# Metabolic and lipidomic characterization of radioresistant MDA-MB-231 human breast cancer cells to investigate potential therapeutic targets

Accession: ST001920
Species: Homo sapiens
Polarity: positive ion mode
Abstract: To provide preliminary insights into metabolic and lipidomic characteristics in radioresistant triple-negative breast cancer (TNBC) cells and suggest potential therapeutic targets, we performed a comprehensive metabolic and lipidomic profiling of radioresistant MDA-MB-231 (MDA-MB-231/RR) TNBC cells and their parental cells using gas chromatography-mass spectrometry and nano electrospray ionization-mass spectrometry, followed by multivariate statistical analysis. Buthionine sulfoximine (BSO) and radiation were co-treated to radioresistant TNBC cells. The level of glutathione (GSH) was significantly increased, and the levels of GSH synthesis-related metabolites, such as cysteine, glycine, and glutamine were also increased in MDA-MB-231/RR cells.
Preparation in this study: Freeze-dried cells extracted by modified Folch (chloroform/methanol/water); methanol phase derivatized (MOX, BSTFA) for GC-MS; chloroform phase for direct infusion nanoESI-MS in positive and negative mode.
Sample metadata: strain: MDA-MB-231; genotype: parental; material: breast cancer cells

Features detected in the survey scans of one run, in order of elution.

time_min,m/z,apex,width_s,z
0.80,983.0,1.7e4,2,-
0.80,804.8,3.1e4,3,-
0.80,768.4,2.6e4,4,-
0.80,790.3,2.3e4,10,-
0.80,808.8,2.0e4,4,-
0.80,626.0,2.0e4,1,-
0.80,641.1,1.9e4,4,-
0.80,795.7,1.9e4,10,-
0.80,831.5,1.8e4,7,-
0.80,840.2,1.7e4,1,-
0.80,642.0,2.1e4,3,-
0.80,622.7,2.0e4,6,-
0.80,835.1,1.9e4,5,-
0.80,815.5,1.8e4,2,-
0.80,480.6,1.7e4,3,-
0.80,595.6,3.1e4,6,-
0.80,592.4,2.8e4,7,-
0.80,607.9,2.4e4,6,-
0.80,824.1,2.3e4,5,-
0.80,607.4,2.0e4,4,-
0.80,772.7,1.9e4,6,-
0.80,776.3,1.8e4,4,-
0.81,782.4,2.9e4,2,-
0.81,615.2,2.4e4,3,-
0.81,1034.5,2.1e4,7,1
0.81,1034.3,2.0e4,3,-
0.81,585.1,2.0e4,4,-
0.81,1042.4,1.8e4,5,-
0.81,1044.3,1.7e4,2,-
0.81,815.3,2.7e4,4,-
0.81,842.4,2.2e4,1,-
0.81,812.6,2.0e4,4,-
0.81,794.5,1.9e4,5,-
0.81,628.8,1.7e4,13,-
0.81,798.9,2.4e4,1,-
0.81,522.6,2.1e4,4,-
0.81,616.8,1.7e4,3,-
0.81,811.2,1.7e4,2,-
0.81,777.1,1.7e4,11,-
0.81,810.9,1.6e4,3,-
0.81,626.8,2.9e4,7,-
0.81,704.4,2.2e4,6,-
0.81,641.0,2.2e4,20,-
0.81,642.3,2.0e4,6,-
0.81,985.0,1.9e4,5,1
0.81,687.4,1.9e4,1,-
0.81,1087.1,1.7e4,4,-
0.81,784.6,3.4e4,8,-
0.81,820.8,3.0e4,5,-
0.81,792.5,2.1e4,11,1
0.81,596.1,2.0e4,3,-
0.81,837.4,1.8e4,1,1
0.81,686.1,1.7e4,1,-
0.82,817.6,2.5e4,3,-
0.82,607.0,2.3e4,3,-
0.82,624.4,2.0e4,5,-
0.82,809.5,1.9e4,4,-
0.82,1033.3,1.7e4,5,-
0.82,537.0,1.7e4,6,-
0.82,800.1,3.4e4,4,-
0.82,1035.9,2.2e4,8,-
0.82,792.5,2.1e4,10,-
0.82,1037.6,2.1e4,6,-
0.82,811.5,1.9e4,12,-
0.82,781.5,1.9e4,2,-
0.82,833.0,2.2e4,3,-
0.82,641.8,1.9e4,5,-
0.82,617.0,1.8e4,11,-
0.82,784.1,1.8e4,3,-
0.82,815.9,2.4e4,9,-
0.82,611.9,2.4e4,11,-
0.82,585.0,2.3e4,6,-
0.82,985.3,2.3e4,7,-
0.82,816.0,2.1e4,5,-
0.82,640.1,2.0e4,3,-
0.82,657.1,1.9e4,4,-
0.82,768.5,1.9e4,4,-
0.82,719.8,1.8e4,5,-
0.82,706.5,2.2e4,6,-
0.82,1015.3,2.2e4,4,-
0.82,639.7,2.0e4,2,-
0.82,640.9,2.0e4,10,-
0.82,600.7,1.8e4,3,-
0.83,576.9,2.4e4,8,-
0.83,825.0,2.4e4,10,-
0.83,615.1,2.2e4,2,1
0.83,616.8,1.9e4,3,-
0.83,640.3,1.9e4,11,-
0.83,627.8,1.7e4,8,-
0.83,844.4,1.7e4,1,-
0.83,592.9,3.3e4,12,-
0.83,797.0,2.1e4,7,-
0.83,684.1,2.1e4,4,-
0.83,810.5,2.1e4,5,-
0.83,685.1,2.2e4,4,-
0.83,562.8,2.1e4,1,-
0.83,1169.3,1.9e4,11,-
0.83,1057.8,1.9e4,1,-
0.83,719.6,1.8e4,4,-
0.83,762.5,2.9e4,7,-
